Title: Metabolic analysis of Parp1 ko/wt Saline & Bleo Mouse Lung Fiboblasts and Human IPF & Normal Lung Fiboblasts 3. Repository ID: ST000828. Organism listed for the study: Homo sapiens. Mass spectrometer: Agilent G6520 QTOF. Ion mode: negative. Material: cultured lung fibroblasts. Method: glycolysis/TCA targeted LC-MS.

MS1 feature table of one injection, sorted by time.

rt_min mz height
0.15 173.956 4.8e2
0.20 235.179 9.2e2
0.23 417.074 8.6e2
0.23 136.935 6.4e2
0.23 152.933 6.0e2
0.23 984.980 5.6e2
0.23 332.915 4.8e2
0.25 981.705 4.8e2
0.27 171.100 1.1e3
0.27 174.990 8.6e2
0.27 239.061 6.9e2
0.27 138.016 5.2e2
0.28 293.177 6.7e2
0.28 325.018 5.9e2
0.30 709.944 6.4e2
0.31 281.249 8.9e2
0.31 757.977 7.9e2
0.31 235.184 7.0e2
0.31 195.031 5.7e2
0.31 151.050 4.9e2
0.33 481.962 6.8e2
0.33 959.243 5.2e2
0.35 312.909 6.2e2
0.36 185.153 5.2e2
0.38 999.019 7.8e2
0.38 311.169 4.8e2
0.40 116.971 9.8e2
0.40 288.904 6.1e2
0.43 129.090 1.1e3
0.43 347.007 7.3e2
0.43 174.952 5.7e2
0.43 257.928 5.4e2
0.45 312.905 8.8e2
0.45 909.057 5.1e2
0.45 265.146 4.9e2
0.46 263.053 8.1e2
0.46 305.248 5.5e2
0.48 183.004 8.1e2
0.48 274.053 8.0e2
0.48 884.010 5.8e2
0.48 209.069 5.7e2
0.48 1009.005 4.9e2
0.50 436.085 6.6e2
0.50 173.956 5.9e2
0.50 336.891 5.3e2
0.55 422.991 5.1e2
0.55 962.997 5.1e2
0.56 208.071 1.3e3
0.56 271.086 6.8e2
0.56 271.155 5.0e2
0.58 113.020 6.2e2
0.58 234.004 5.1e2
0.60 177.039 9.5e2
0.60 130.088 6.6e2
0.60 1040.313 5.8e2
0.61 269.246 5.4e2
0.63 151.046 5.3e2
0.63 1010.022 4.8e2
0.68 312.906 1.1e3
0.68 293.175 7.2e2
0.68 897.011 6.1e2
0.68 92.928 5.0e2
0.70 313.079 6.6e2
0.70 365.028 5.4e2
0.71 968.995 7.5e2
0.71 249.978 5.2e2
0.73 1034.989 7.0e2
0.73 174.954 6.4e2
0.73 261.129 4.8e2
0.75 269.242 7.3e2
0.75 177.040 7.2e2
0.75 1036.072 6.5e2
0.75 190.012 5.1e2
0.75 388.822 5.0e2
0.78 239.059 8.6e2
0.78 984.981 5.2e2
0.80 299.001 8.8e2
0.80 994.022 6.3e2
0.81 1008.007 1.2e3
0.81 223.021 8.5e2
0.83 248.045 1.0e3
0.83 174.991 6.8e2
0.85 325.013 5.3e2
0.88 271.081 5.0e2
0.89 209.935 6.0e2
0.89 158.126 5.1e2
0.89 1080.005 4.9e2
0.91 347.009 6.3e2
0.91 271.157 5.1e2
0.94 332.915 5.6e2
0.94 985.002 5.4e2
0.94 345.088 5.0e2
0.94 234.922 4.8e2
0.98 174.957 6.8e2
0.99 171.101 8.9e2
0.99 274.050 8.1e2
0.99 138.018 5.1e2
1.01 336.899 6.3e2
1.01 265.144 5.8e2
1.03 129.091 1.2e3
1.03 176.988 1.1e3
1.03 1034.993 8.7e2
1.03 305.019 8.5e2
1.03 469.941 8.5e2
1.03 113.021 6.3e2
1.03 209.070 6.2e2
1.03 177.035 5.4e2
1.03 962.988 5.4e2
1.04 286.910 1.2e3
1.06 1008.003 1.3e3
1.06 952.022 1.0e3
1.06 867.000 1.0e3
1.06 840.008 9.4e2
1.06 868.000 9.1e2
1.06 150.933 9.0e2
1.06 884.004 7.5e2
1.06 1022.050 6.8e2
1.06 709.939 6.7e2
1.06 313.076 6.1e2
1.06 201.037 5.9e2
1.06 594.970 5.4e2
1.06 924.041 5.2e2
1.06 1015.982 5.2e2
1.06 725.525 4.9e2
1.06 1078.115 4.9e2
1.08 151.051 1.1e3
1.08 183.004 7.2e2
1.09 235.182 8.3e2
1.11 1036.065 7.4e2
1.11 272.885 5.4e2
1.13 235.179 9.1e2
1.13 325.018 6.3e2
1.14 225.076 4.8e2
1.16 286.101 5.5e2
1.19 969.000 8.9e2
1.19 177.041 8.2e2
1.19 113.022 5.4e2
1.21 116.971 1.2e3
1.21 332.910 6.0e2
1.23 181.006 5.5e2
1.24 330.918 1.2e3
1.24 449.097 6.7e2
1.24 211.065 5.3e2
1.26 269.245 7.1e2
1.28 234.002 5.8e2
1.28 271.155 5.1e2
1.29 271.086 5.4e2
1.31 280.981 5.4e2
1.33 250.039 4.8e2
1.34 284.267 1.1e3
1.34 174.990 7.5e2
1.34 293.175 6.2e2
1.36 336.896 6.9e2
1.36 271.084 5.9e2
1.36 316.064 5.2e2
1.38 968.991 7.1e2
1.38 449.093 5.5e2
1.38 152.935 5.2e2
1.39 263.049 8.6e2
1.39 176.985 7.9e2
1.39 347.011 6.9e2
1.39 286.101 5.6e2
1.41 357.934 8.8e2
1.41 469.940 5.8e2
1.41 118.967 5.2e2
1.41 858.979 4.8e2
1.43 330.917 8.7e2
1.43 1034.999 7.4e2
1.43 136.889 7.2e2
1.43 380.994 5.1e2
1.43 387.019 4.9e2
1.44 286.914 8.2e2
1.46 340.994 5.7e2
1.46 692.974 5.5e2
1.46 209.932 5.3e2
1.47 757.978 7.5e2
1.49 253.218 1.1e3
1.49 357.928 7.6e2
1.49 352.850 5.4e2
1.49 983.280 5.0e2
1.51 176.988 8.4e2
1.51 253.215 7.4e2
1.51 305.020 7.4e2
1.51 347.007 6.3e2
1.51 387.013 5.2e2
1.51 883.004 5.1e2
1.52 269.247 7.3e2
1.52 314.906 4.9e2
1.52 339.029 4.9e2
1.54 299.003 8.1e2
1.54 177.041 7.0e2
1.54 1009.016 4.8e2
1.56 194.904 8.6e2
1.56 325.017 6.4e2
1.56 286.103 5.5e2
1.57 235.178 9.0e2
1.59 177.039 7.7e2
1.61 241.215 1.3e3
1.61 257.925 5.4e2
1.61 354.853 5.3e2
1.61 262.064 5.1e2
1.62 225.080 6.8e2
1.62 116.073 5.1e2
1.62 808.135 4.8e2
1.66 336.326 9.4e2
1.66 404.309 7.0e2
1.66 332.913 5.7e2
1.66 410.318 5.3e2
1.66 481.961 5.2e2
1.67 897.012 8.3e2
1.67 1034.980 5.8e2
1.67 314.078 5.5e2
1.67 403.313 5.4e2
1.67 305.245 5.2e2
1.67 1005.004 5.1e2
1.67 262.059 4.9e2
1.69 305.015 7.0e2
1.69 969.001 7.0e2
1.69 113.022 6.6e2
1.69 1006.983 5.1e2
1.71 393.274 7.9e2
1.71 339.022 5.7e2
1.71 897.023 5.7e2
1.72 271.088 6.7e2
1.76 274.052 1.2e3
1.76 423.089 9.9e2
1.76 174.951 5.4e2
1.76 195.033 5.1e2
1.77 174.955 7.8e2
1.77 316.064 6.2e2
1.77 909.050 5.8e2
1.77 234.923 5.2e2
1.79 339.033 1.0e3
1.79 345.088 9.9e2
1.79 271.082 6.0e2
1.79 327.015 5.3e2
1.79 255.821 5.0e2
1.81 325.017 1.2e3
1.81 288.906 7.9e2
1.81 209.933 7.2e2
1.81 470.253 7.1e2
1.81 209.066 5.8e2
1.81 388.132 5.1e2
1.81 152.932 4.8e2
1.82 194.908 9.6e2
1.82 250.981 6.9e2
1.82 347.087 5.5e2
1.86 197.805 8.2e2
1.87 487.294 8.0e2
1.87 1080.007 5.5e2
1.89 195.810 6.4e2
1.91 423.147 7.1e2
1.91 969.010 5.6e2
1.91 989.012 4.8e2
1.92 177.041 7.2e2
1.92 199.802 5.3e2
1.92 470.257 5.3e2
1.94 174.056 5.7e2
1.96 571.495 9.4e2
1.96 281.246 8.8e2
1.96 173.957 6.6e2
1.96 768.537 5.0e2
1.97 703.561 1.2e3
1.97 601.523 8.6e2
1.97 142.017 4.8e2
1.99 445.203 7.9e2
1.99 428.357 4.9e2
2.01 167.040 5.3e2
2.04 227.201 1.2e3
2.04 174.956 5.7e2
2.04 470.248 5.1e2
2.05 627.557 1.1e3
2.05 705.558 5.1e2
2.07 601.523 6.9e2
2.09 197.808 6.6e2
2.09 195.808 6.4e2
2.09 728.601 5.3e2
2.09 1063.026 4.9e2
2.10 600.528 7.6e2
2.10 387.021 6.7e2
2.10 155.946 6.1e2
2.12 389.286 1.1e3
2.12 171.100 9.4e2
2.12 136.935 8.0e2
2.14 123.010 6.8e2
2.14 269.243 5.7e2
2.14 396.346 4.8e2
2.17 445.196 8.0e2
2.17 185.154 5.6e2
2.17 152.936 5.1e2
2.19 367.339 7.5e2
2.19 413.103 6.9e2
2.19 623.569 6.4e2
2.19 186.973 6.1e2
2.19 401.326 5.0e2
2.20 357.115 1.3e3
2.20 606.998 6.9e2
2.20 388.817 6.5e2
2.20 395.092 6.2e2
2.20 429.013 6.0e2
2.20 372.305 5.7e2
2.22 683.579 9.3e2
2.22 727.593 8.6e2
2.22 199.169 6.9e2
2.22 1073.056 6.9e2
2.24 887.987 1.2e3
2.24 780.027 1.2e3
2.24 909.995 1.1e3
2.24 299.200 9.5e2
2.24 685.985 8.1e2
2.24 789.996 7.9e2
2.24 1022.042 6.4e2
2.24 225.158 6.3e2
2.24 303.003 6.2e2
2.24 181.005 6.1e2
2.24 235.179 5.6e2
2.24 138.018 5.5e2
2.24 999.928 4.8e2
2.25 150.934 1.3e3
2.25 582.957 1.0e3
2.25 1174.223 8.9e2
2.25 777.003 8.9e2
2.25 201.037 8.3e2
2.25 427.009 8.0e2
2.25 1006.986 7.7e2
2.25 209.069 5.8e2
2.25 340.992 5.6e2
2.25 120.138 5.2e2
2.25 234.003 5.1e2
2.25 511.003 4.8e2
2.27 924.046 1.3e3
2.27 1010.017 1.1e3
2.27 1162.220 1.1e3
2.27 1186.147 1.1e3
2.27 85.026 1.1e3
2.27 962.996 1.1e3
2.27 345.015 1.0e3
2.27 840.005 9.8e2
2.27 1031.988 9.4e2
2.27 149.096 9.1e2
2.27 866.005 8.8e2
2.27 782.001 8.0e2
2.27 195.024 7.7e2
2.27 709.942 7.4e2
2.27 1036.067 6.6e2
2.27 1005.008 6.4e2
2.27 1190.243 6.2e2
2.27 725.538 6.1e2
2.27 935.965 6.0e2
2.27 130.087 6.0e2
2.27 228.159 5.9e2
2.27 239.200 5.7e2
2.27 83.012 5.5e2
2.27 267.232 4.9e2
2.27 99.006 4.8e2
2.29 367.344 5.6e2
2.30 351.229 9.7e2
2.34 445.196 6.0e2
2.34 347.005 5.5e2
2.35 262.061 1.2e3
2.35 1043.044 7.6e2
2.35 1047.014 6.2e2
2.35 253.077 4.9e2
2.37 303.233 1.2e3
2.37 299.041 1.1e3
2.37 177.088 9.6e2
2.37 179.053 6.2e2
2.39 193.055 8.8e2
2.39 199.170 8.1e2
2.39 149.093 7.8e2
2.39 1009.018 6.0e2
2.40 150.008 7.9e2
2.40 388.821 7.2e2
2.40 354.853 5.2e2
2.42 123.044 8.6e2
2.42 183.005 8.3e2
2.44 858.976 8.1e2
2.45 221.151 1.1e3
2.45 1031.986 8.3e2
2.45 437.297 8.1e2
2.45 127.013 7.3e2
2.45 709.940 6.6e2
2.45 387.000 4.8e2
2.47 116.971 1.2e3
2.47 402.311 1.2e3
2.47 424.789 9.1e2
2.47 197.062 6.4e2
2.47 403.313 6.2e2
2.47 422.793 6.2e2
2.47 395.273 5.6e2
2.47 439.299 5.5e2
2.49 390.826 1.0e3
2.49 289.052 8.9e2
2.49 426.791 5.5e2
2.49 449.098 5.5e2
2.50 116.927 1.0e3
2.50 757.980 9.3e2
2.50 392.826 8.0e2
2.50 271.158 7.7e2
2.50 92.927 7.6e2
